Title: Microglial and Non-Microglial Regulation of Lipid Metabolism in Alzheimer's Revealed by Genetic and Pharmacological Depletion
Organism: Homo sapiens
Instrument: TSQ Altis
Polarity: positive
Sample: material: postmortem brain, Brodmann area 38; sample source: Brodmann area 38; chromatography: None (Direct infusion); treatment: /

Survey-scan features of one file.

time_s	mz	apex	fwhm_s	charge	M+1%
55	303.1	3.1e5	6	-	-
55	353.1	2.6e5	6	1	22
55	266.1	2.6e5	6	-	-
56	349.1	6.7e6	10	1	18
56	219.1	6.8e5	3	-	-
56	347.2	2.8e5	6	-	-
56	355.2	2.1e5	9	-	-
56	240.0	1.8e5	3	-	-
57	375.1	2.2e5	4	-	-
58	558.3	1.9e5	3	-	-
58	549.3	1.7e5	3	-	-
58	579.2	1.5e5	3	-	-
59	519.3	3.5e5	3	1	37
59	319.1	2.4e5	3	-	-
59	322.1	2.2e5	11	-	-
59	565.4	2.2e5	3	-	-
59	361.2	2.0e5	10	-	-
59	449.3	1.5e5	4	-	-
59	564.3	1.5e5	2	-	-
59	395.2	1.5e5	3	-	-
